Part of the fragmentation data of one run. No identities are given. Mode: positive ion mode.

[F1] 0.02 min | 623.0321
287.9462   4, 289.9428   5, 331.9561   8, 351.9595   7, 393.9702   16, 395.9661   4, 413.9758   11, 415.9730   9, 455.9874   13, 457.9837   4, 475.9916   14, 477.9890   29, 540.0059   80, 541.0078   10, 558.0155   24, 623.0314   100

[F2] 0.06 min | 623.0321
287.9474   4, 289.9438   4, 331.9536   7, 333.9500   3, 351.9607   6, 353.9586   4, 373.9661   4, 393.9717   18, 413.9761   11, 415.9720   12, 455.9885   15, 457.9834   3, 475.9948   16, 477.9898   30, 540.0058   76, 541.0085   10, 558.0176   33, 559.0176   4, 623.0320   100

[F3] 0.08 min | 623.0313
287.9484   3, 289.9443   6, 331.9537   9, 351.9603   7, 353.9561   4, 393.9697   13, 413.9770   10, 415.9742   12, 455.9868   13, 457.9825   4, 475.9949   16, 477.9892   31, 540.0060   77, 541.0094   9, 558.0179   32, 623.0310   100

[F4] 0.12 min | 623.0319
289.9415   5, 291.9389   4, 331.9547   9, 351.9597   6, 353.9568   4, 393.9693   19, 413.9761   11, 415.9727   10, 455.9865   15, 457.9838   5, 475.9941   20, 477.9887   32, 540.0059   78, 541.0079   10, 558.0174   27, 559.0180   4, 623.0325   100

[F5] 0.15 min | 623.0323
289.9433   5, 331.9550   10, 351.9616   7, 353.9580   5, 393.9708   19, 413.9760   13, 415.9750   11, 455.9890   13, 457.9852   5, 475.9926   16, 477.9894   34, 478.9891   4, 540.0066   85, 541.0084   11, 558.0162   30, 559.0184   4, 623.0330   100

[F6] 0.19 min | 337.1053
101.9511   35, 102.9502   3, 118.9420   3, 119.9619   25, 134.9570   15, 135.8923   3, 136.9536   5, 137.9707   9, 150.9527   5, 152.9661   12, 154.9644   3, 155.9801   7, 174.9841   3, 178.9463   14, 179.9658   44, 180.9055   2, 180.9427   3, 181.9589   3, 182.9533   3, 187.9461   3, 196.9568   24, 197.9752   100, 198.9813   7, 199.9694   3, 200.9606   4, 215.9865   85, 216.9854   5, 217.9832   5, 218.9530   3, 256.9621   6, 257.9774   6, 275.9886   6, 277.0041   3

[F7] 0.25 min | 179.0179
76.9988   1, 78.9961   1, 79.0218   2, 86.0049   6, 87.0042   2, 87.9916   2, 95.0098   21, 96.0090   10, 97.0052   2, 100.0768   3, 101.0042   100, 102.0084   3, 102.9985   4, 104.0158   4, 105.0142   2, 110.0103   2, 116.0075   5, 117.0040   5, 118.0017   3, 118.9966   3, 125.0109   5, 126.0099   4, 127.0064   2, 129.0019   1, 142.9766   2, 152.0024   1, 159.0072   8

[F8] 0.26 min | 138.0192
61.0134   3, 62.9934   5, 67.9959   3, 77.0005   8, 79.0226   7, 86.0053   34, 87.0022   5, 88.9917   3, 91.9873   3, 95.0098   100, 96.0078   8, 97.0078   14, 100.0020   20, 101.0050   18, 102.0002   18, 102.9958   6, 104.0150   31, 105.0139   5, 108.0177   28, 109.0120   10, 110.0090   5, 116.0056   29, 118.0011   3, 118.0157   3, 121.9852   3, 124.9678   3, 125.0105   24

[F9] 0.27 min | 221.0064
61.0118   2, 79.0228   2, 98.9877   1, 103.0073   1, 119.0015   1, 120.0030   1, 122.9876   2, 125.9713   2, 126.9608   1, 127.9692   5, 137.0124   3, 140.9956   3, 142.9930   11, 143.9849   3, 144.9724   6, 145.9793   52, 147.9728   1, 155.0240   5, 155.9723   1, 159.0074   15, 161.0029   100, 162.0061   4, 162.9816   2, 163.0009   4, 163.9902   11, 176.9826   2, 179.0140   9, 184.9849   1, 200.0068   1, 205.9813   5, 206.9851   1, 221.0041   4

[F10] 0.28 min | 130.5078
54.0761   5, 78.0170   6, 80.0102   6, 86.0972   13, 91.9856   8, 100.0024   100, 101.0040   42, 101.9994   45, 102.9723   13, 102.9987   17, 108.0172   38, 109.0085   28, 110.0098   32, 111.0043   14, 120.9823   8

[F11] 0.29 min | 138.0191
63.9980   6, 67.9965   15, 77.0003   15, 79.0011   6, 79.0222   14, 80.0247   5, 86.0047   33, 86.9931   9, 95.0102   100, 96.0032   6, 97.0077   8, 100.0026   13, 101.0056   8, 101.9997   17, 102.9992   7, 104.0148   19, 107.0008   6, 108.0180   15, 109.0141   9, 110.0094   15, 116.0077   27, 117.9986   5, 118.0159   12, 124.9658   9, 125.0108   18, 126.0131   5, 129.0110   5

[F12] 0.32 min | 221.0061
79.0219   5, 99.0033   4, 119.0017   5, 125.9719   6, 127.9676   4, 134.9570   5, 140.9986   8, 142.9933   15, 143.9826   9, 144.9730   11, 145.9791   63, 150.9501   4, 152.9683   4, 159.0068   29, 161.0033   100, 162.0061   8, 163.9900   6, 179.0157   7, 205.9791   6, 221.0029   10

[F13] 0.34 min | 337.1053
90.9490   4, 101.9505   43, 107.9539   2, 119.9610   19, 125.9622   2, 134.9575   14, 137.9717   12, 151.9234   3, 152.9691   10, 153.9751   3, 154.9671   2, 155.9823   7, 168.9629   4, 178.9452   10, 179.9640   36, 180.9478   3, 181.9592   2, 196.9584   20, 197.9753   89, 198.9525   3, 198.9735   2, 199.9717   4, 200.9631   4, 215.9857   100, 216.9906   3, 217.9806   6, 256.9605   2, 257.9801   4, 275.9875   2, 279.9790   3

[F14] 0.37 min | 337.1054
101.9509   48, 119.9616   19, 134.9597   14, 137.9712   9, 150.9515   4, 152.9685   12, 155.9823   6, 174.9886   4, 176.9450   3, 178.9457   8, 179.9642   37, 180.9581   3, 182.9486   4, 187.9507   2, 196.9582   17, 197.9757   100, 198.9792   5, 199.9769   9, 201.9688   3, 215.9856   90, 216.9924   6, 217.9863   3, 219.9748   3, 233.9954   3, 256.9636   5, 257.9779   6, 275.9883   8, 337.1047   4

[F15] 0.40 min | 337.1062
101.9511   35, 103.9538   3, 108.9574   3, 119.9606   22, 134.9572   14, 137.9705   6, 141.9636   3, 150.9515   3, 152.9693   18, 155.9819   12, 164.9403   3, 173.9951   3, 178.9466   15, 179.9643   30, 183.9498   4, 187.9449   3, 196.9565   27, 197.9748   94, 198.9759   6, 199.9729   7, 215.9868   100, 216.9887   8, 219.9765   3, 234.9811   3, 257.9735   8, 275.9930   4, 279.9714   3, 337.1023   3

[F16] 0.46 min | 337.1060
79.0234   3, 90.9492   3, 101.9509   37, 119.9606   18, 134.9576   8, 137.9709   17, 150.9504   4, 152.9687   10, 155.9814   9, 168.9609   3, 178.9451   15, 179.9639   42, 180.9668   2, 182.9517   6, 196.9566   16, 197.9751   100, 198.9252   2, 198.9844   5, 199.9743   6, 200.9608   3, 215.9849   99, 216.9911   3, 233.9965   5, 257.9712   3

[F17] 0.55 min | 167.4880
63.9994   2, 90.0064   2, 99.0125   3, 100.0020   19, 101.0039   10, 101.9996   5, 103.0558   2, 104.0176   2, 107.0513   2, 108.0175   100, 109.0147   29, 110.0115   7, 116.0091   2, 117.0230   8, 118.0194   3, 120.0835   8, 120.9816   2, 121.0839   3, 123.9935   4, 124.9882   2, 131.0069   5, 132.0065   2, 134.9186   3, 137.0119   2, 138.0191   22, 139.0173   4, 152.0008   3, 152.9336   2

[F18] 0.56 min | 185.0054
62.0214   3, 70.9591   4, 72.9391   7, 78.0157   3, 90.9474   7, 108.9592   11, 114.9888   11, 115.9814   9, 116.9108   29, 117.9108   4, 117.9739   10, 123.9918   42, 124.9900   12, 132.9239   3, 134.9200   100, 135.9235   6, 136.9166   6, 144.9161   8, 144.9907   7, 149.9413   5, 150.9514   18, 152.9309   50, 152.9665   3, 154.9274   7, 167.9537   19, 168.9607   14, 168.9828   5, 170.9436   6

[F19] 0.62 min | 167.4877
99.0128   8, 100.0024   16, 101.0063   11, 101.9995   11, 102.9703   2, 103.0553   5, 108.0175   100, 109.0145   29, 110.0120   5, 117.0225   12, 118.0232   3, 120.0805   8, 123.9927   6, 125.0098   2, 131.0072   4, 138.0190   31, 139.0204   7, 139.1246   3, 150.9488   2, 153.9960   2

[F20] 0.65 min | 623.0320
269.9373   4, 331.9538   9, 351.9595   7, 393.9709   15, 413.9762   12, 415.9713   13, 455.9884   14, 457.9846   4, 475.9930   15, 477.9894   28, 540.0054   77, 541.0092   11, 558.0162   28, 623.0321   100

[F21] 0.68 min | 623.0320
331.9553   8, 351.9603   6, 393.9713   16, 413.9767   10, 415.9744   13, 455.9885   16, 457.9829   5, 475.9926   17, 477.9895   32, 478.9919   4, 540.0067   81, 541.0102   10, 558.0167   30, 623.0334   100

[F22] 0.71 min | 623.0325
125.9923   4, 289.9458   4, 331.9572   9, 351.9602   5, 353.9584   4, 393.9703   13, 413.9772   13, 415.9734   10, 455.9879   14, 457.9819   4, 475.9936   16, 477.9896   31, 478.9898   4, 540.0054   77, 541.0083   12, 558.0154   30, 559.0191   4, 623.0318   100

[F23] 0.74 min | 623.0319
289.9441   4, 331.9560   8, 351.9609   6, 393.9705   16, 395.9650   4, 413.9791   11, 415.9730   11, 455.9877   15, 457.9836   6, 475.9936   20, 477.9891   29, 540.0066   83, 541.0117   9, 558.0171   27, 559.0199   4, 623.0324   100

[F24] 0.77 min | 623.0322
289.9440   4, 331.9535   10, 351.9594   6, 353.9567   4, 393.9710   14, 413.9767   11, 415.9741   11, 455.9880   12, 457.9838   4, 475.9955   16, 477.9899   31, 478.9856   3, 540.0055   77, 541.0098   9, 558.0165   30, 623.0319   100

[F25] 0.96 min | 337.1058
101.9503   34, 119.9610   33, 134.9572   8, 137.9717   10, 152.9662   7, 155.9811   6, 168.9611   5, 178.9472   5, 179.8115   2, 179.9637   31, 182.9545   3, 183.9548   3, 185.9699   3, 196.9583   10, 197.9756   80, 200.9659   3, 215.9864   100, 216.9841   3, 217.9850   5, 234.0012   3, 257.9806   5, 259.9807   3, 275.9908   6

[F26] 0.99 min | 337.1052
71.9286   3, 89.9408   3, 101.9504   54, 119.9620   19, 134.9576   12, 136.9553   4, 137.9709   9, 150.9516   4, 152.9671   6, 155.9816   9, 166.9552   3, 178.9456   6, 179.9645   55, 180.9670   7, 181.9615   5, 182.9481   3, 196.9568   14, 197.9750   100, 198.9830   7, 199.9780   4, 200.9609   3, 200.9824   3, 201.9681   2, 215.9856   89, 216.9839   4, 219.9814   4, 275.9873   3

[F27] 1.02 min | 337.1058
71.9540   5, 101.9504   61, 105.9442   4, 119.9612   21, 134.9572   8, 136.9522   6, 137.9731   16, 152.9693   4, 155.9824   9, 168.9651   3, 178.9463   6, 179.9653   51, 182.9529   5, 184.9505   3, 196.9552   16, 197.9747   100, 198.9790   5, 200.9627   9, 215.9859   100, 216.9921   4, 217.9879   3, 218.9630   3, 233.9991   4, 257.9785   14, 337.1048   3

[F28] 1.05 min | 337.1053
101.9508   54, 119.9611   19, 134.9578   5, 136.9534   3, 137.9732   15, 151.9697   3, 152.9655   5, 155.9811   5, 164.9401   3, 168.9603   2, 178.9502   8, 179.9646   45, 181.9593   3, 182.9516   5, 196.9564   17, 197.9758   92, 198.9792   6, 199.9789   3, 200.9624   3, 215.9856   100, 216.9870   3, 217.9924   3, 275.9906   4, 337.1074   3

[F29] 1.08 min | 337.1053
101.9508   46, 102.9483   2, 105.9440   3, 119.9621   12, 134.9578   9, 136.9727   3, 137.9719   17, 152.9666   5, 155.9830   9, 178.9445   11, 179.9642   35, 181.9608   3, 182.9516   3, 196.9569   9, 197.9757   100, 198.9462   2, 198.9790   4, 199.9733   5, 200.9600   4, 215.9856   95, 216.9878   5, 217.9858   8, 234.9934   3, 257.9767   3, 337.1057   4

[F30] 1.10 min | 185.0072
70.9604   10, 90.9493   13, 102.9480   5, 114.9866   11, 115.9806   7, 116.9099   44, 117.9747   7, 122.9924   5, 123.9928   75, 125.9651   5, 134.9205   100, 134.9617   5, 135.9246   11, 136.9204   9, 144.9885   17, 149.9428   7, 150.9439   13, 152.9317   66, 153.9386   9, 154.9284   5, 167.9558   30, 168.9317   6, 168.9622   28, 169.9621   5, 170.9406   10, 176.9710   6

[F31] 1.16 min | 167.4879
91.9871   2, 99.0142   6, 100.0020   9, 101.0074   7, 101.9993   9, 102.9969   2, 103.0584   3, 107.9938   2, 108.0174   100, 109.0158   24, 110.0111   5, 111.0064   3, 112.0144   3, 117.0230   11, 118.0201   4, 119.0011   2, 120.0820   14, 124.0854   4, 124.9908   2, 131.0074   7, 134.9206   3, 134.9595   4, 138.0192   20, 139.0170   4, 139.1258   3, 151.9588   2, 151.9981   3, 152.9657   3

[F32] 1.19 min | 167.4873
87.0200   2, 93.0703   2, 95.0204   3, 99.0122   5, 100.0011   12, 101.0062   16, 101.9996   10, 102.9707   2, 102.9974   3, 107.0175   2, 108.0177   100, 109.0151   22, 110.0133   4, 112.0114   3, 116.0087   3, 117.0237   9, 120.0801   12, 121.0871   3, 131.0079   7, 134.9575   4, 138.0200   18, 139.0196   8, 139.1240   3, 152.9665   2

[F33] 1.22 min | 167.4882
78.0156   2, 90.0078   2, 92.9946   4, 99.0145   5, 100.0019   14, 101.0048   6, 102.0002   8, 102.9981   3, 103.0537   3, 108.0173   100, 109.0151   21, 110.0116   6, 111.0047   5, 117.0218   7, 120.0831   8, 120.9792   3, 121.0838   2, 123.9937   2, 124.9913   4, 131.0076   14, 134.9198   4, 134.9556   4, 138.0188   32, 139.0179   6, 149.9382   2, 152.9689   2, 155.0239   2

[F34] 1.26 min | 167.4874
79.0248   2, 90.0081   2, 99.0121   5, 100.0017   9, 101.0023   9, 101.9989   5, 108.0177   100, 109.0150   20, 110.0126   7, 113.0125   2, 116.0061   2, 117.0218   11, 118.0208   3, 120.0825   9, 123.9933   6, 124.0909   4, 125.0097   2, 131.0089   3, 132.0100   5, 134.9248   3, 134.9558   4, 138.0193   32, 139.0167   3, 139.1241   4, 152.9310   2, 152.9720   2, 155.0175   2

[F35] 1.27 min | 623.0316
289.9439   4, 331.9540   7, 351.9603   6, 353.9575   5, 393.9712   14, 413.9771   10, 415.9735   10, 455.9868   14, 457.9834   5, 475.9950   15, 477.9900   28, 540.0064   73, 541.0073   8, 558.0165   27, 623.0320   100

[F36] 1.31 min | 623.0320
269.9390   4, 289.9439   3, 331.9551   11, 351.9631   6, 353.9558   4, 393.9712   16, 395.9669   4, 413.9779   11, 415.9735   12, 455.9864   17, 457.9838   4, 475.9934   17, 477.9904   31, 540.0062   82, 541.0109   10, 558.0172   29, 559.0217   4, 623.0325   100

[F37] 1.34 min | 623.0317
289.9428   6, 331.9538   7, 333.9495   4, 351.9604   6, 353.9549   4, 393.9724   14, 413.9769   9, 415.9723   12, 455.9883   14, 457.9817   4, 475.9947   16, 477.9894   30, 478.9901   4, 540.0065   77, 541.0092   11, 558.0161   26, 623.0325   100

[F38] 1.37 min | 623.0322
289.9417   4, 331.9535   7, 351.9600   6, 393.9703   14, 413.9778   9, 415.9727   12, 455.9873   12, 457.9833   4, 475.9950   17, 477.9895   26, 478.9861   3, 540.0057   78, 541.0091   8, 558.0172   31, 623.0323   100

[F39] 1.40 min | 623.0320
289.9446   4, 291.9400   4, 331.9544   9, 351.9601   7, 353.9548   5, 393.9713   13, 413.9767   11, 415.9716   12, 455.9872   13, 457.9864   5, 475.9937   17, 477.9898   31, 540.0062   81, 541.0090   9, 558.0164   29, 559.0219   4, 623.0309   100

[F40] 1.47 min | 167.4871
99.0117   4, 100.0025   10, 101.0072   7, 101.9416   2, 102.0009   4, 103.0520   2, 108.0176   100, 109.0152   23, 110.0113   6, 111.0063   2, 112.0137   2, 117.0241   8, 118.0175   2, 119.0195   3, 120.0809   10, 120.9831   2, 123.9940   2, 124.0883   4, 131.0083   6, 134.9218   2, 134.9603   2, 138.0186   22, 138.9904   2, 139.0176   7, 139.1239   3, 152.9283   3

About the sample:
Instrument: impact HD
Run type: standard
Dataset: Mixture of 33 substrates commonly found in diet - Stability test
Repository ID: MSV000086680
